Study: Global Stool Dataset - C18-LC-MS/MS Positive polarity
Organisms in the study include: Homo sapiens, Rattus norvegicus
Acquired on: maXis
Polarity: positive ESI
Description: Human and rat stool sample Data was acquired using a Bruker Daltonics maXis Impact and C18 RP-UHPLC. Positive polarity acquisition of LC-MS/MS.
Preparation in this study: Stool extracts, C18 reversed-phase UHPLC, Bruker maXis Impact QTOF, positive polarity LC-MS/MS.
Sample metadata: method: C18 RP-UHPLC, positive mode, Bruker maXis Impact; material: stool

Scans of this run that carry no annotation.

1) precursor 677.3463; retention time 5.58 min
{peak 126.0921 / 29 | peak 180.1032 / 92 | peak 181.1051 / 13 | peak 262.1091 / 16 | peak 306.0958 / 16 | peak 324.1116 / 53 | peak 327.1740 / 14 | peak 405.2028 / 15 | peak 430.3364 / 100 | peak 431.3399 / 26 | peak 500.2399 / 14 | peak 518.2526 / 14 | peak 617.3185 / 13 | peak 659.3307 / 13}

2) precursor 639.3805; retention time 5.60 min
{peak 180.1030 / 13 | peak 301.1567 / 13 | peak 329.1530 / 6 | peak 343.1684 / 17 | peak 344.1756 / 40 | peak 345.1806 / 9 | peak 466.2372 / 6 | peak 467.2416 / 7 | peak 468.2533 / 100 | peak 469.2578 / 31 | peak 470.2606 / 6 | peak 593.3387 / 56 | peak 594.3420 / 25 | peak 595.3452 / 8}

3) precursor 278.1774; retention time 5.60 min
{peak 103.0557 / 11 | peak 112.0762 / 32 | peak 123.0455 / 31 | peak 131.0503 / 56 | peak 132.0560 / 12 | peak 133.0644 / 14 | peak 147.0812 / 20 | peak 149.0226 / 11 | peak 149.0605 / 85 | peak 168.1400 / 70 | peak 193.0879 / 12 | peak 234.1280 / 13 | peak 260.1643 / 16 | peak 278.1793 / 100}

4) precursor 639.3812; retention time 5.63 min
{peak 180.1034 / 10 | peak 289.1565 / 4 | peak 301.1560 / 17 | peak 303.1725 / 4 | peak 329.1510 / 9 | peak 343.1678 / 20 | peak 344.1762 / 44 | peak 345.1803 / 10 | peak 468.2533 / 100 | peak 469.2570 / 34 | peak 470.2597 / 6 | peak 593.3391 / 78 | peak 594.3413 / 28 | peak 595.3455 / 6}

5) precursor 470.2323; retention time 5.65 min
{peak 124.0770 / 3 | peak 126.0926 / 4 | peak 166.0515 / 3 | peak 166.0881 / 3 | peak 168.1030 / 3 | peak 180.1031 / 13 | peak 287.1402 / 2 | peak 317.1507 / 4 | peak 327.1401 / 2 | peak 343.1669 / 2 | peak 345.1472 / 100 | peak 346.1497 / 24 | peak 347.1569 / 3 | peak 467.2385 / 2}

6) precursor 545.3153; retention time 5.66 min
{peak 126.0930 / 14 | peak 168.1030 / 17 | peak 180.1028 / 36 | peak 254.1043 / 20 | peak 271.1467 / 31 | peak 272.1532 / 38 | peak 297.1617 / 69 | peak 298.1699 / 81 | peak 299.1778 / 19 | peak 420.2291 / 12 | peak 421.2382 / 52 | peak 422.2460 / 100 | peak 423.2495 / 18 | peak 545.3138 / 24}

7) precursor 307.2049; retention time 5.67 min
{peak 105.0709 / 2 | peak 108.0819 / 5 | peak 110.0965 / 3 | peak 119.0868 / 2 | peak 122.0978 / 72 | peak 123.1016 / 6 | peak 126.0926 / 4 | peak 136.1132 / 4 | peak 164.1081 / 17 | peak 180.1041 / 3 | peak 182.1194 / 100 | peak 183.1224 / 12 | peak 247.1827 / 18 | peak 248.1853 / 3}

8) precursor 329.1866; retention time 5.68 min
{peak 105.0696 / 7 | peak 122.0968 / 9 | peak 123.0821 / 7 | peak 147.1176 / 8 | peak 148.0750 / 10 | peak 150.0914 / 9 | peak 164.1093 / 10 | peak 169.1002 / 7 | peak 180.1016 / 11 | peak 212.1973 / 7 | peak 224.0835 / 7 | peak 283.1524 / 7 | peak 294.2456 / 7 | peak 329.1862 / 100}

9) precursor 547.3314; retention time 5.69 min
{peak 168.1043 / 17 | peak 180.1040 / 100 | peak 254.1034 / 17 | peak 257.1662 / 27 | peak 271.1462 / 19 | peak 272.1542 / 31 | peak 289.1560 / 18 | peak 297.1621 / 46 | peak 298.1692 / 88 | peak 406.2079 / 25 | peak 421.2390 / 51 | peak 422.2461 / 79 | peak 545.3118 / 20 | peak 547.3299 / 35}

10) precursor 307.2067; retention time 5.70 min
{peak 105.0710 / 3 | peak 107.0740 / 3 | peak 108.0823 / 4 | peak 109.0897 / 3 | peak 110.0968 / 2 | peak 122.0984 / 89 | peak 123.1020 / 8 | peak 126.0925 / 6 | peak 136.1136 / 5 | peak 164.1085 / 16 | peak 165.0935 / 3 | peak 182.1201 / 100 | peak 183.1230 / 11 | peak 247.1834 / 15}

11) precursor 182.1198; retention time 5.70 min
{peak 106.0668 / 12 | peak 107.0751 / 21 | peak 108.0813 / 27 | peak 109.0015 / 7 | peak 110.0208 / 8 | peak 120.0814 / 16 | peak 121.0874 / 9 | peak 122.0978 / 100 | peak 134.0169 / 8 | peak 143.0749 / 7 | peak 161.0763 / 8 | peak 164.1082 / 7 | peak 170.0840 / 8 | peak 180.1034 / 9}

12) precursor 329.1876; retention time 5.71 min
{peak 122.0969 / 6 | peak 147.0465 / 4 | peak 148.0750 / 12 | peak 157.0708 / 4 | peak 180.1024 / 8 | peak 182.1211 / 5 | peak 183.1237 / 4 | peak 192.1052 / 6 | peak 204.1017 / 12 | peak 220.0636 / 6 | peak 238.0792 / 9 | peak 248.1858 / 5 | peak 312.2535 / 4 | peak 329.1870 / 100}

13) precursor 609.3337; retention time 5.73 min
{peak 124.0765 / 5 | peak 180.1038 / 100 | peak 181.1067 / 13 | peak 182.0833 / 4 | peak 182.1183 / 21 | peak 247.1827 / 5 | peak 301.1564 / 7 | peak 303.1733 / 52 | peak 304.1765 / 9 | peak 307.2039 / 15 | peak 315.1380 / 4 | peak 317.1527 / 25 | peak 318.1557 / 6 | peak 482.2310 / 4}

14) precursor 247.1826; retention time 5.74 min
{peak 120.0834 / 18 | peak 121.0880 / 8 | peak 122.0977 / 11 | peak 131.0512 / 7 | peak 134.0484 / 22 | peak 146.0967 / 7 | peak 148.0872 / 7 | peak 158.1007 / 7 | peak 165.0228 / 17 | peak 166.0921 / 7 | peak 182.0505 / 100 | peak 187.1513 / 7 | peak 194.0539 / 7 | peak 240.1559 / 8}

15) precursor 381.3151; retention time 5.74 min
{peak 117.0716 / 44 | peak 120.0822 / 45 | peak 160.0761 / 57 | peak 161.0827 / 55 | peak 173.1407 / 47 | peak 175.1113 / 43 | peak 180.1023 / 63 | peak 187.1136 / 43 | peak 229.1954 / 53 | peak 247.2079 / 45 | peak 257.1885 / 46 | peak 292.2303 / 50 | peak 346.2755 / 71 | peak 363.3036 / 100}

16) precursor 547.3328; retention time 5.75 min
{peak 180.1043 / 11 | peak 225.1396 / 6 | peak 271.1478 / 8 | peak 272.1544 / 34 | peak 273.1571 / 6 | peak 297.1628 / 29 | peak 298.1702 / 100 | peak 299.1736 / 20 | peak 420.2301 / 6 | peak 422.2473 / 54 | peak 423.2508 / 17 | peak 424.2552 / 4 | peak 545.3163 / 5 | peak 547.3326 / 35}

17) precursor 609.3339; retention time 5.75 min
{peak 124.0772 / 4 | peak 164.0713 / 2 | peak 180.1037 / 100 | peak 181.1066 / 9 | peak 182.0823 / 3 | peak 301.1558 / 2 | peak 303.1732 / 42 | peak 304.1753 / 10 | peak 317.1522 / 11 | peak 318.1546 / 3 | peak 319.1656 / 2 | peak 347.1622 / 3 | peak 482.2329 / 3 | peak 484.2477 / 3}

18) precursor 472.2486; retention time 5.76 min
{peak 126.0918 / 11 | peak 166.0868 / 14 | peak 180.1032 / 40 | peak 269.1309 / 19 | peak 287.1424 / 55 | peak 288.1446 / 17 | peak 329.1530 / 17 | peak 330.1368 / 21 | peak 345.1476 / 100 | peak 346.1535 / 28 | peak 347.1623 / 87 | peak 348.1669 / 17 | peak 412.2251 / 29 | peak 472.2477 / 60}

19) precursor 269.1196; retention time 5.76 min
{peak 107.0503 / 7 | peak 121.0671 / 8 | peak 128.0614 / 6 | peak 133.0665 / 16 | peak 162.0701 / 7 | peak 166.0777 / 7 | peak 175.0765 / 100 | peak 176.0784 / 20 | peak 195.0606 / 10 | peak 199.0773 / 7 | peak 211.0752 / 8 | peak 212.0816 / 9 | peak 227.1084 / 8 | peak 251.1099 / 7}

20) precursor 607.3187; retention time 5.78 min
{peak 124.0768 / 5 | peak 164.0712 / 3 | peak 180.1041 / 100 | peak 181.1068 / 11 | peak 182.0821 / 3 | peak 301.1561 / 3 | peak 303.1733 / 48 | peak 304.1759 / 8 | peak 315.1366 / 2 | peak 317.1523 / 6 | peak 347.1620 / 3 | peak 482.2327 / 3}

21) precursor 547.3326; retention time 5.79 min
{peak 166.0919 / 15 | peak 168.1043 / 22 | peak 180.1032 / 67 | peak 271.1467 / 18 | peak 272.1533 / 51 | peak 291.1705 / 18 | peak 297.1608 / 41 | peak 298.1706 / 100 | peak 299.1711 / 33 | peak 329.1855 / 28 | peak 345.1790 / 16 | peak 422.2465 / 64 | peak 423.2515 / 29 | peak 547.3385 / 42}

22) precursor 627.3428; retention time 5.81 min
{peak 166.0873 / 33 | peak 180.1022 / 100 | peak 184.0975 / 18 | peak 212.1029 / 17 | peak 275.1789 / 16 | peak 303.1729 / 82 | peak 327.1320 / 26 | peak 329.1517 / 17 | peak 377.1733 / 68 | peak 378.1764 / 22 | peak 418.2142 / 19 | peak 466.2372 / 20 | peak 484.2457 / 36 | peak 502.2582 / 37}

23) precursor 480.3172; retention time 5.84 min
{peak 166.0877 / 2 | peak 168.1028 / 3 | peak 180.1036 / 4 | peak 350.1735 / 2 | peak 382.3495 / 100 | peak 383.3523 / 24 | peak 384.3576 / 4 | peak 400.3605 / 34 | peak 401.3638 / 9 | peak 480.3177 / 50}

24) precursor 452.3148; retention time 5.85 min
{peak 110.0725 / 38 | peak 124.0773 / 21 | peak 126.0935 / 31 | peak 150.0943 / 25 | peak 156.0777 / 47 | peak 166.0887 / 23 | peak 168.1031 / 41 | peak 180.1018 / 100 | peak 345.1840 / 29 | peak 404.2920 / 68 | peak 405.2961 / 26 | peak 406.3064 / 54 | peak 450.2976 / 79 | peak 452.3155 / 96}

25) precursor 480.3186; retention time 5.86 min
{peak 180.1021 / 3 | peak 380.3323 / 5 | peak 382.3500 / 100 | peak 383.3535 / 30 | peak 384.3583 / 4 | peak 400.3601 / 31 | peak 401.3621 / 8 | peak 480.3182 / 45}

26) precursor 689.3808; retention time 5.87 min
{peak 166.0870 / 17 | peak 180.1027 / 43 | peak 184.0985 / 16 | peak 228.0883 / 46 | peak 273.1609 / 37 | peak 291.1740 / 36 | peak 303.1709 / 35 | peak 335.1648 / 23 | peak 353.1721 / 25 | peak 482.2315 / 29 | peak 500.2417 / 43 | peak 501.2445 / 21 | peak 518.2523 / 100 | peak 519.2578 / 29}

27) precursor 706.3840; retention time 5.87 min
{peak 126.0933 / 12 | peak 180.1029 / 100 | peak 181.1063 / 9 | peak 279.1362 / 9 | peak 289.1188 / 10 | peak 303.1726 / 17 | peak 305.1868 / 11 | peak 343.1693 / 7 | peak 404.2208 / 48 | peak 431.1827 / 7 | peak 439.1884 / 6 | peak 581.3016 / 18 | peak 593.3328 / 6 | peak 706.3864 / 51}

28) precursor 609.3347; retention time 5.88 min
{peak 124.0772 / 6 | peak 164.0723 / 4 | peak 180.1040 / 100 | peak 181.1068 / 10 | peak 182.0826 / 4 | peak 287.1418 / 4 | peak 303.1736 / 42 | peak 304.1761 / 8 | peak 317.1526 / 3 | peak 319.1679 / 3 | peak 484.2478 / 5 | peak 485.2502 / 2}

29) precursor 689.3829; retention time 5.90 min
{peak 166.0883 / 35 | peak 180.1026 / 97 | peak 273.1615 / 35 | peak 291.1744 / 46 | peak 293.1893 / 31 | peak 303.1732 / 60 | peak 305.1866 / 35 | peak 335.1637 / 100 | peak 351.1583 / 37 | peak 353.1751 / 77 | peak 482.2304 / 34 | peak 500.2405 / 61 | peak 518.2537 / 70 | peak 595.3541 / 33}

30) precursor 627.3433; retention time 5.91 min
{peak 166.0879 / 23 | peak 168.1040 / 27 | peak 180.1035 / 100 | peak 202.0859 / 26 | peak 273.1603 / 31 | peak 275.1753 / 25 | peak 291.1722 / 59 | peak 293.1879 / 30 | peak 303.1717 / 43 | peak 327.1340 / 62 | peak 329.1494 / 38 | peak 359.1630 / 24 | peak 377.1743 / 44 | peak 503.2442 / 23}

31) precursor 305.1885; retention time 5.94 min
{peak 120.0812 / 24 | peak 121.0894 / 10 | peak 122.0962 / 9 | peak 124.0767 / 13 | peak 134.0971 / 14 | peak 136.0765 / 26 | peak 136.1149 / 7 | peak 138.0926 / 26 | peak 164.0718 / 30 | peak 166.0857 / 10 | peak 179.0948 / 12 | peak 180.1030 / 100 | peak 181.1055 / 12 | peak 182.0824 / 10}

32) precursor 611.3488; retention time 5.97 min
{peak 124.0766 / 2 | peak 136.1129 / 2 | peak 164.0718 / 2 | peak 180.1037 / 100 | peak 181.1068 / 12 | peak 182.0813 / 2 | peak 303.1726 / 23 | peak 304.1768 / 5 | peak 305.1877 / 3 | peak 317.1519 / 2 | peak 484.2467 / 2 | peak 486.2608 / 2}

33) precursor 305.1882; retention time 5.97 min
{peak 120.0822 / 26 | peak 121.0894 / 9 | peak 122.0968 / 8 | peak 124.0768 / 6 | peak 126.0919 / 6 | peak 136.0761 / 35 | peak 138.0931 / 13 | peak 150.0926 / 7 | peak 164.0718 / 44 | peak 179.0958 / 9 | peak 180.1033 / 100 | peak 181.1090 / 10 | peak 244.0984 / 10 | peak 245.1660 / 7}

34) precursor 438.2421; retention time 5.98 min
{peak 124.0767 / 5 | peak 126.0932 / 19 | peak 130.0662 / 100 | peak 131.0689 / 8 | peak 145.1051 / 4 | peak 166.0872 / 16 | peak 168.1033 / 3 | peak 180.1039 / 8 | peak 184.0997 / 4 | peak 199.1514 / 3 | peak 291.1725 / 21 | peak 309.1839 / 3 | peak 314.1399 / 3 | peak 346.1923 / 4}

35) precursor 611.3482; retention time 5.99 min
{peak 124.0763 / 2 | peak 164.0726 / 2 | peak 180.1036 / 100 | peak 181.1059 / 12 | peak 182.0817 / 3 | peak 303.1728 / 18 | peak 304.1754 / 4 | peak 305.1888 / 4 | peak 484.2482 / 3}

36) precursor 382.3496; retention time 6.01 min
{peak 126.0944 / 30 | peak 136.0770 / 22 | peak 150.0958 / 23 | peak 166.0859 / 36 | peak 169.0527 / 50 | peak 180.1019 / 65 | peak 182.0513 / 100 | peak 187.0674 / 24 | peak 194.0529 / 57 | peak 223.0862 / 28 | peak 226.1330 / 22 | peak 250.1123 / 88 | peak 302.1631 / 25 | peak 382.3502 / 79}

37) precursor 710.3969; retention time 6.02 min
{peak 180.1026 / 16 | peak 293.1304 / 14 | peak 431.1827 / 6 | peak 458.2671 / 7 | peak 459.2194 / 10 | peak 460.2252 / 11 | peak 511.2750 / 6 | peak 583.3527 / 9 | peak 584.3012 / 8 | peak 585.3120 / 35 | peak 586.3148 / 17 | peak 707.3880 / 13 | peak 708.3820 / 30 | peak 710.3969 / 100}

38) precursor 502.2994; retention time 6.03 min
{peak 126.0920 / 6 | peak 162.1135 / 14 | peak 166.0900 / 11 | peak 168.1037 / 10 | peak 180.1027 / 46 | peak 210.0786 / 15 | peak 301.1524 / 7 | peak 331.1682 / 6 | peak 345.1442 / 9 | peak 382.3486 / 100 | peak 383.3527 / 26 | peak 384.3568 / 8 | peak 500.3647 / 7 | peak 502.2988 / 58}

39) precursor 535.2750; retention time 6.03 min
{peak 124.0779 / 11 | peak 126.0911 / 12 | peak 166.0858 / 16 | peak 168.1031 / 14 | peak 180.1037 / 77 | peak 239.1072 / 11 | peak 290.1054 / 36 | peak 293.1295 / 30 | peak 295.1456 / 19 | peak 345.1849 / 17 | peak 409.1841 / 18 | peak 410.1883 / 100 | peak 411.1930 / 39 | peak 535.2749 / 46}

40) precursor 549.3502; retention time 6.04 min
{peak 227.1565 / 2 | peak 299.1794 / 76 | peak 300.1872 / 100 | peak 301.1896 / 24 | peak 302.1925 / 3 | peak 424.2635 / 13 | peak 425.2708 / 23 | peak 426.2751 / 6 | peak 547.3319 / 2 | peak 549.3499 / 31}

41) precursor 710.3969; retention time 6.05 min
{peak 180.1026 / 14 | peak 293.1308 / 16 | peak 458.2092 / 9 | peak 459.2165 / 11 | peak 460.2262 / 14 | peak 511.2729 / 11 | peak 583.3528 / 11 | peak 584.3038 / 10 | peak 585.3127 / 38 | peak 586.3146 / 18 | peak 595.3527 / 6 | peak 707.3915 / 9 | peak 708.3828 / 31 | peak 710.3953 / 100}

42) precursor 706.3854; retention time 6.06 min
{peak 168.1046 / 16 | peak 180.1039 / 44 | peak 291.1737 / 26 | peak 431.1853 / 20 | peak 458.2132 / 32 | peak 459.2177 / 23 | peak 460.2263 / 20 | peak 511.2742 / 20 | peak 524.2835 / 15 | peak 581.2990 / 30 | peak 583.3549 / 16 | peak 584.3033 / 22 | peak 585.3100 / 48 | peak 706.3854 / 100}

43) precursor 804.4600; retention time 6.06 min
{peak 180.1034 / 30 | peak 293.1877 / 10 | peak 303.1703 / 9 | peak 387.1947 / 47 | peak 388.1999 / 12 | peak 399.2297 / 7 | peak 469.2596 / 8 | peak 512.2785 / 16 | peak 595.3532 / 15 | peak 596.3514 / 13 | peak 679.3745 / 43 | peak 680.3792 / 13 | peak 681.3879 / 9 | peak 804.4609 / 100}

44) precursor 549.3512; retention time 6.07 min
{peak 227.1561 / 2 | peak 285.1617 / 2 | peak 299.1794 / 67 | peak 300.1874 / 100 | peak 301.1896 / 27 | peak 302.1923 / 3 | peak 424.2634 / 15 | peak 425.2709 / 24 | peak 426.2746 / 7 | peak 549.3501 / 32}

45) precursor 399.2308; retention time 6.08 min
{peak 107.0499 / 28 | peak 108.0817 / 23 | peak 109.0865 / 4 | peak 150.0917 / 26 | peak 168.1033 / 100 | peak 169.1063 / 9 | peak 180.1045 / 8 | peak 231.1516 / 5 | peak 233.1653 / 5 | peak 274.1458 / 17 | peak 275.1481 / 5 | peak 275.1769 / 12 | peak 276.1809 / 4 | peak 293.1894 / 8}

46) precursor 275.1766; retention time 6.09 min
{peak 110.0623 / 31 | peak 136.0763 / 37 | peak 136.1133 / 29 | peak 150.0936 / 33 | peak 164.0725 / 20 | peak 166.0872 / 23 | peak 199.1214 / 23 | peak 225.1415 / 38 | peak 226.1437 / 75 | peak 227.1541 / 41 | peak 234.1272 / 25 | peak 239.1588 / 35 | peak 240.1592 / 42 | peak 241.1699 / 100}

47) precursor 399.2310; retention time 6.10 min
{peak 107.0504 / 29 | peak 108.0814 / 18 | peak 150.0921 / 17 | peak 154.1242 / 9 | peak 166.0871 / 12 | peak 168.1030 / 100 | peak 169.1057 / 10 | peak 180.1039 / 15 | peak 200.1289 / 12 | peak 208.1340 / 10 | peak 233.1662 / 9 | peak 274.1444 / 13 | peak 275.1779 / 12 | peak 366.2995 / 9}

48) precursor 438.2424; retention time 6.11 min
{peak 130.0659 / 56 | peak 138.0930 / 12 | peak 144.0456 / 61 | peak 145.0494 / 18 | peak 146.0590 / 9 | peak 150.0918 / 10 | peak 166.0874 / 10 | peak 168.1041 / 15 | peak 180.1033 / 18 | peak 185.1069 / 14 | peak 199.1230 / 26 | peak 255.1510 / 100 | peak 256.1534 / 24 | peak 345.1792 / 9}

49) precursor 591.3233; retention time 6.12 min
{peak 299.1418 / 39 | peak 300.1447 / 8 | peak 345.1830 / 2 | peak 348.2090 / 2 | peak 406.2155 / 4 | peak 464.2213 / 9 | peak 465.2267 / 8 | peak 466.2380 / 100 | peak 467.2406 / 29 | peak 468.2441 / 4 | peak 470.2696 / 2 | peak 591.3227 / 20}

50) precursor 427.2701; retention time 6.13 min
{peak 120.0816 / 5 | peak 150.0918 / 6 | peak 166.0892 / 14 | peak 168.1039 / 11 | peak 180.1034 / 44 | peak 231.1552 / 5 | peak 237.1619 / 6 | peak 241.1286 / 6 | peak 258.1119 / 6 | peak 303.1754 / 7 | peak 345.1870 / 6 | peak 384.2348 / 8 | peak 425.2525 / 6 | peak 427.2697 / 100}

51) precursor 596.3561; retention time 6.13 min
{peak 126.0929 / 10 | peak 180.1022 / 18 | peak 300.1450 / 9 | peak 303.1725 / 10 | peak 344.1751 / 11 | peak 345.1830 / 74 | peak 346.1858 / 17 | peak 467.2383 / 20 | peak 468.2451 / 32 | peak 469.2494 / 12 | peak 470.2684 / 100 | peak 471.2711 / 29 | peak 593.3314 / 11 | peak 596.3549 / 29}

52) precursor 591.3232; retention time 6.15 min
{peak 299.1418 / 46 | peak 300.1450 / 8 | peak 344.1743 / 4 | peak 345.1825 / 4 | peak 348.2095 / 4 | peak 406.2160 / 5 | peak 421.2390 / 3 | peak 464.2204 / 13 | peak 465.2270 / 11 | peak 466.2380 / 100 | peak 467.2398 / 33 | peak 468.2429 / 6 | peak 470.2676 / 5 | peak 591.3228 / 21}

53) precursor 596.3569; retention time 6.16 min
{peak 126.0922 / 11 | peak 166.0864 / 9 | peak 168.1029 / 7 | peak 180.1030 / 25 | peak 303.1691 / 7 | peak 344.1753 / 11 | peak 345.1825 / 69 | peak 346.1860 / 18 | peak 468.2442 / 7 | peak 469.2506 / 7 | peak 470.2683 / 100 | peak 471.2702 / 34 | peak 594.3409 / 10 | peak 596.3568 / 26}

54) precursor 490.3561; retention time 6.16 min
{peak 161.0966 / 5 | peak 161.1333 / 20 | peak 165.0918 / 7 | peak 255.2123 / 16 | peak 273.2234 / 42 | peak 274.2267 / 8 | peak 383.2972 / 28 | peak 384.2997 / 7 | peak 412.3246 / 26 | peak 413.3266 / 9 | peak 430.3347 / 100 | peak 431.3383 / 29 | peak 472.3463 / 16 | peak 490.3566 / 48}

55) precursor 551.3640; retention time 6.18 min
{peak 122.0971 / 6 | peak 126.0924 / 7 | peak 138.0925 / 10 | peak 166.0861 / 8 | peak 180.1038 / 11 | peak 299.1754 / 9 | peak 300.1840 / 15 | peak 301.1928 / 66 | peak 302.1966 / 15 | peak 426.2779 / 100 | peak 427.2823 / 33 | peak 428.2818 / 6 | peak 549.3788 / 7 | peak 551.3624 / 57}

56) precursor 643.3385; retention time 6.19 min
{peak 150.0928 / 19 | peak 166.0864 / 28 | peak 168.1030 / 34 | peak 180.1025 / 100 | peak 273.1597 / 34 | peak 275.1801 / 26 | peak 291.1708 / 27 | peak 293.1888 / 19 | peak 301.1583 / 16 | peak 303.1722 / 34 | peak 305.1855 / 20 | peak 331.1688 / 14 | peak 400.2261 / 15 | peak 519.2572 / 14}

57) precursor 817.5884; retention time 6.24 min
{peak 180.1026 / 20 | peak 301.1534 / 11 | peak 303.1718 / 13 | peak 304.1778 / 9 | peak 337.2543 / 13 | peak 355.2654 / 100 | peak 356.2664 / 26 | peak 373.2773 / 70 | peak 374.2807 / 15 | peak 486.3275 / 9 | peak 511.2972 / 11 | peak 593.3382 / 11 | peak 595.3533 / 39 | peak 596.3533 / 10}

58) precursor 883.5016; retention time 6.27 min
{peak 180.1022 / 18 | peak 305.1849 / 10 | peak 343.1671 / 17 | peak 468.2488 / 17 | peak 591.3202 / 20 | peak 593.3302 / 11 | peak 595.3547 / 15 | peak 633.3341 / 21 | peak 634.3374 / 14 | peak 758.4156 / 16 | peak 759.4227 / 10 | peak 760.4351 / 20 | peak 881.4833 / 35 | peak 883.5029 / 100}

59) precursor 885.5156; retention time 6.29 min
{peak 180.1031 / 11 | peak 343.1676 / 20 | peak 344.1708 / 7 | peak 468.2521 / 16 | peak 591.3194 / 10 | peak 593.3363 / 10 | peak 594.3388 / 10 | peak 595.3540 / 11 | peak 634.3406 / 9 | peak 758.4238 / 11 | peak 760.4339 / 21 | peak 882.4892 / 10 | peak 883.5041 / 50 | peak 885.5177 / 100}

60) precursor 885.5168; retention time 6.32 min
{peak 343.1683 / 21 | peak 466.2341 / 7 | peak 468.2530 / 16 | peak 469.2565 / 7 | peak 591.3197 / 7 | peak 593.3371 / 11 | peak 595.3522 / 7 | peak 633.3331 / 7 | peak 759.4274 / 7 | peak 760.4316 / 22 | peak 761.4340 / 11 | peak 882.4849 / 9 | peak 883.5015 / 50 | peak 885.5178 / 100}

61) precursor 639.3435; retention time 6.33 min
{peak 168.0665 / 6 | peak 180.1031 / 100 | peak 181.1059 / 15 | peak 305.1871 / 4 | peak 345.1825 / 2 | peak 347.1625 / 34 | peak 348.1659 / 8 | peak 470.2670 / 7 | peak 471.2686 / 3}

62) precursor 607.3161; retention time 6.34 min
{peak 136.1130 / 10 | peak 148.0765 / 28 | peak 150.0906 / 5 | peak 166.0875 / 100 | peak 167.0906 / 11 | peak 168.1029 / 13 | peak 180.1028 / 27 | peak 259.1817 / 11 | peak 273.1615 / 22 | peak 291.1719 / 26 | peak 292.1756 / 5 | peak 293.1871 / 10 | peak 301.1560 / 16 | peak 303.1706 / 8}

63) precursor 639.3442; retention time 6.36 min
{peak 166.0852 / 3 | peak 168.0668 / 6 | peak 180.1031 / 100 | peak 181.1061 / 14 | peak 303.1717 / 2 | peak 305.1880 / 4 | peak 345.1449 / 3 | peak 345.1827 / 3 | peak 347.1632 / 36 | peak 348.1662 / 7 | peak 470.2687 / 9 | peak 471.2701 / 3 | peak 637.2960 / 2}

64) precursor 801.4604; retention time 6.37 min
{peak 148.1132 / 31 | peak 180.1026 / 58 | peak 209.1307 / 27 | peak 291.1716 / 15 | peak 303.1722 / 100 | peak 304.1739 / 23 | peak 374.2097 / 27 | peak 387.2176 / 34 | peak 388.2206 / 14 | peak 499.2941 / 14 | peak 511.2957 / 88 | peak 512.2979 / 25 | peak 595.3560 / 13 | peak 676.3766 / 11}

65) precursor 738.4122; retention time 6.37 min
{peak 126.0911 / 5 | peak 136.0761 / 4 | peak 168.1035 / 5 | peak 180.1031 / 100 | peak 181.1060 / 14 | peak 303.1725 / 5 | peak 305.1884 / 14 | peak 306.1887 / 4 | peak 307.1296 / 5 | peak 416.2190 / 5 | peak 434.2325 / 23 | peak 435.2325 / 7 | peak 470.2678 / 6 | peak 595.3531 / 16}

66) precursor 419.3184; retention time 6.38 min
{peak 109.1035 / 57 | peak 145.1007 / 97 | peak 147.1165 / 52 | peak 159.1168 / 59 | peak 166.0872 / 57 | peak 169.1019 / 54 | peak 180.1023 / 100 | peak 183.1173 / 55 | peak 239.1834 / 76 | peak 244.2072 / 76 | peak 251.1809 / 95 | peak 295.1464 / 95 | peak 365.2854 / 86 | peak 402.3148 / 53}

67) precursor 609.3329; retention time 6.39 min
{peak 108.0820 / 8 | peak 148.0769 / 34 | peak 150.0923 / 30 | peak 166.0875 / 100 | peak 167.0903 / 11 | peak 168.1030 / 75 | peak 169.1065 / 9 | peak 180.1033 / 12 | peak 273.1618 / 20 | peak 275.1772 / 35 | peak 291.1722 / 23 | peak 293.1884 / 59 | peak 294.1909 / 9 | peak 301.1562 / 5}

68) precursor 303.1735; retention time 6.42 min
{peak 112.0764 / 24 | peak 123.0446 / 44 | peak 138.0919 / 22 | peak 148.0761 / 43 | peak 164.1078 / 19 | peak 166.0870 / 17 | peak 179.1311 / 15 | peak 180.1024 / 19 | peak 215.1175 / 18 | peak 228.1259 / 13 | peak 230.1417 / 13 | peak 243.1511 / 100 | peak 244.1540 / 17 | peak 303.1751 / 34}

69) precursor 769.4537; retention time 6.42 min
{peak 180.1034 / 54 | peak 235.1086 / 29 | peak 303.1688 / 31 | peak 316.2043 / 100 | peak 317.2048 / 24 | peak 332.1992 / 24 | peak 334.2152 / 38 | peak 335.1628 / 100 | peak 335.2187 / 20 | peak 336.1622 / 18 | peak 360.1933 / 67 | peak 361.1941 / 30 | peak 477.2706 / 59 | peak 478.2748 / 18}

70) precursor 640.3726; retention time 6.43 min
{peak 166.0883 / 10 | peak 180.1031 / 100 | peak 181.1063 / 12 | peak 210.1292 / 55 | peak 227.1543 / 17 | peak 275.1769 / 16 | peak 299.1412 / 37 | peak 303.1721 / 24 | peak 347.1612 / 23 | peak 375.1403 / 15 | peak 384.2320 / 27 | peak 412.2257 / 21 | peak 497.3083 / 10 | peak 500.2241 / 32}

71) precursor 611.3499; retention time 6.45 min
{peak 108.0814 / 7 | peak 148.0767 / 8 | peak 150.0926 / 34 | peak 151.0954 / 4 | peak 166.0876 / 19 | peak 168.1035 / 100 | peak 169.1062 / 10 | peak 180.1041 / 6 | peak 233.1671 / 5 | peak 275.1777 / 41 | peak 276.1812 / 7 | peak 291.1714 / 6 | peak 293.1890 / 73 | peak 294.1916 / 10}

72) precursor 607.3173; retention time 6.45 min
{peak 148.0764 / 9 | peak 150.0925 / 13 | peak 166.0876 / 22 | peak 168.1033 / 35 | peak 180.1033 / 6 | peak 243.1511 / 14 | peak 273.1623 / 5 | peak 275.1773 / 16 | peak 291.1719 / 5 | peak 293.1884 / 26 | peak 301.1565 / 10 | peak 302.1661 / 4 | peak 303.1734 / 100 | peak 304.1761 / 23}

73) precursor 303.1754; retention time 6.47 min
{peak 124.0770 / 7 | peak 148.0772 / 8 | peak 166.0876 / 12 | peak 214.1121 / 6 | peak 215.1202 / 23 | peak 215.1559 / 6 | peak 226.1244 / 6 | peak 227.1214 / 5 | peak 228.1281 / 12 | peak 229.1352 / 9 | peak 230.1433 / 14 | peak 243.1523 / 100 | peak 244.1547 / 16 | peak 303.1741 / 21}

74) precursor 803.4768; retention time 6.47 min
{peak 148.1127 / 22 | peak 180.1033 / 85 | peak 209.1299 / 31 | peak 303.1730 / 100 | peak 304.1766 / 24 | peak 305.1877 / 23 | peak 374.2112 / 22 | peak 387.2164 / 27 | peak 388.2247 / 16 | peak 499.2953 / 19 | peak 511.2963 / 58 | peak 512.2986 / 25 | peak 513.3110 / 50 | peak 514.3130 / 15}

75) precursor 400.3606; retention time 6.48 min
{peak 108.0812 / 2 | peak 126.0920 / 2 | peak 148.1134 / 4 | peak 166.0876 / 6 | peak 168.1029 / 6 | peak 180.1035 / 22 | peak 181.1080 / 2 | peak 303.1723 / 2 | peak 343.2046 / 2 | peak 374.2131 / 2 | peak 387.2167 / 5 | peak 388.2256 / 3 | peak 398.3458 / 2 | peak 400.3612 / 100}

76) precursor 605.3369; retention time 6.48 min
{peak 148.0773 / 3 | peak 166.0880 / 10 | peak 168.1026 / 3 | peak 180.1034 / 6 | peak 243.1508 / 20 | peak 244.1541 / 3 | peak 285.1615 / 3 | peak 301.1571 / 21 | peak 302.1635 / 10 | peak 303.1733 / 100 | peak 304.1761 / 19 | peak 305.1793 / 3}

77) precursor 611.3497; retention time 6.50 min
{peak 108.0818 / 7 | peak 126.0918 / 3 | peak 150.0928 / 34 | peak 166.0870 / 8 | peak 168.1037 / 100 | peak 169.1063 / 11 | peak 180.1030 / 8 | peak 233.1669 / 5 | peak 275.1776 / 38 | peak 276.1808 / 5 | peak 293.1886 / 60 | peak 294.1905 / 11 | peak 301.1564 / 10 | peak 303.1718 / 4}

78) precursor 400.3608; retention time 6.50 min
{peak 108.0818 / 3 | peak 126.0927 / 2 | peak 148.1132 / 6 | peak 166.0874 / 11 | peak 168.1030 / 10 | peak 180.1035 / 34 | peak 181.1066 / 3 | peak 303.1720 / 3 | peak 343.2026 / 4 | peak 374.2083 / 3 | peak 387.2180 / 6 | peak 388.2235 / 6 | peak 398.3453 / 4 | peak 400.3611 / 100}

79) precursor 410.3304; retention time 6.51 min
{peak 147.1178 / 19 | peak 149.1334 / 26 | peak 161.1331 / 22 | peak 168.1031 / 16 | peak 180.1029 / 15 | peak 201.1656 / 15 | peak 221.1566 / 16 | peak 243.2130 / 15 | peak 339.2729 / 16 | peak 357.2815 / 100 | peak 358.2833 / 23 | peak 374.3093 / 58 | peak 375.3134 / 19 | peak 392.3177 / 31}

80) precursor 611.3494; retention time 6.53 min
{peak 108.0811 / 14 | peak 150.0927 / 47 | peak 166.0886 / 11 | peak 168.1034 / 100 | peak 169.1061 / 14 | peak 180.1032 / 34 | peak 275.1780 / 45 | peak 276.1806 / 9 | peak 293.1877 / 66 | peak 294.1913 / 15 | peak 301.1574 / 36 | peak 302.1606 / 14 | peak 303.1708 / 10 | peak 305.1513 / 6}

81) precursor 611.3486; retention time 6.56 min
{peak 150.0917 / 29 | peak 168.1028 / 93 | peak 169.1068 / 13 | peak 180.1028 / 97 | peak 181.1066 / 20 | peak 275.1788 / 42 | peak 287.1426 / 19 | peak 288.1440 / 14 | peak 293.1876 / 59 | peak 294.1944 / 14 | peak 301.1569 / 100 | peak 302.1607 / 36 | peak 303.1695 / 22 | peak 305.1515 / 33}

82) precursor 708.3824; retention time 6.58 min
{peak 180.1038 / 20 | peak 303.1731 / 18 | peak 345.1805 / 18 | peak 466.2362 / 25 | peak 470.2683 / 36 | peak 581.2726 / 24 | peak 582.2888 / 20 | peak 583.2974 / 59 | peak 584.3005 / 39 | peak 593.3321 / 22 | peak 595.3539 / 65 | peak 596.3575 / 19 | peak 706.3637 / 56 | peak 708.3809 / 100}

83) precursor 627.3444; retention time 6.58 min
{peak 148.1124 / 23 | peak 166.0874 / 16 | peak 180.1033 / 100 | peak 289.1526 / 16 | peak 301.1569 / 18 | peak 303.1726 / 25 | peak 305.1889 / 19 | peak 377.1732 / 51 | peak 378.1764 / 15 | peak 466.2363 / 31 | peak 468.2485 / 18 | peak 484.2474 / 24 | peak 502.2587 / 34 | peak 609.3333 / 15}

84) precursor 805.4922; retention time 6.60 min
{peak 148.1127 / 26 | peak 165.1391 / 12 | peak 180.1031 / 100 | peak 181.1053 / 12 | peak 209.1306 / 33 | peak 293.1885 / 6 | peak 305.1877 / 47 | peak 306.1939 / 9 | peak 388.2258 / 18 | peak 389.2267 / 8 | peak 501.3121 / 19 | peak 502.3139 / 7 | peak 513.3118 / 87 | peak 514.3140 / 30}

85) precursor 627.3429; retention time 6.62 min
{peak 124.0798 / 19 | peak 148.1105 / 18 | peak 180.1031 / 100 | peak 275.1754 / 18 | peak 301.1547 / 31 | peak 377.1745 / 38 | peak 466.2379 / 53 | peak 484.2475 / 39 | peak 500.2396 / 25 | peak 502.2595 / 52 | peak 591.3258 / 21 | peak 592.3260 / 24 | peak 609.3297 / 18 | peak 624.0352 / 24}

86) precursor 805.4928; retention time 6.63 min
{peak 148.1136 / 27 | peak 165.1405 / 6 | peak 180.1037 / 100 | peak 181.1065 / 11 | peak 209.1297 / 23 | peak 210.1330 / 5 | peak 293.1870 / 8 | peak 305.1883 / 39 | peak 306.1911 / 7 | peak 388.2255 / 22 | peak 389.2281 / 7 | peak 501.3109 / 16 | peak 513.3113 / 74 | peak 514.3130 / 22}

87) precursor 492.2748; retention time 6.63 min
{peak 158.0983 / 6 | peak 158.1183 / 8 | peak 169.1347 / 9 | peak 172.0985 / 6 | peak 174.0926 / 30 | peak 202.0872 / 7 | peak 215.1408 / 9 | peak 243.1511 / 23 | peak 259.1819 / 10 | peak 287.1777 / 21 | peak 289.1567 / 22 | peak 315.1726 / 8 | peak 333.1837 / 100 | peak 334.1862 / 22}

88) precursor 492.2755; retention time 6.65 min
{peak 130.0663 / 8 | peak 158.0617 / 7 | peak 158.1194 / 11 | peak 169.1341 / 14 | peak 174.0925 / 37 | peak 175.0934 / 7 | peak 202.0865 / 7 | peak 243.1510 / 26 | peak 259.1822 / 15 | peak 287.1776 / 28 | peak 288.1819 / 8 | peak 289.1568 / 23 | peak 333.1839 / 100 | peak 334.1871 / 23}

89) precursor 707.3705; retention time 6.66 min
{peak 180.1025 / 9 | peak 290.1056 / 12 | peak 292.1188 / 8 | peak 345.1822 / 9 | peak 397.1801 / 7 | peak 439.1900 / 22 | peak 457.1997 / 16 | peak 470.2711 / 8 | peak 564.2802 / 10 | peak 580.2699 / 10 | peak 582.2863 / 35 | peak 583.2894 / 12 | peak 595.3521 / 15 | peak 707.3707 / 100}

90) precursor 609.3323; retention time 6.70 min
{peak 180.1034 / 100 | peak 287.1428 / 17 | peak 301.1576 / 38 | peak 303.1706 / 16 | peak 305.1511 / 18 | peak 317.1515 / 34 | peak 331.1662 / 22 | peak 343.1648 / 12 | peak 361.1771 / 16 | peak 468.2518 / 19 | peak 484.2493 / 57 | peak 485.2504 / 23 | peak 486.2632 / 12 | peak 609.3265 / 13}

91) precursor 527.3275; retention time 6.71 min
{peak 150.0967 / 9 | peak 164.1082 / 10 | peak 180.1040 / 8 | peak 328.2057 / 9 | peak 330.2195 / 7 | peak 342.2204 / 100 | peak 343.2244 / 24 | peak 370.2144 / 10 | peak 384.2308 / 36 | peak 385.2337 / 10 | peak 402.2414 / 26 | peak 403.2427 / 9 | peak 467.3027 / 12 | peak 527.3320 / 23}
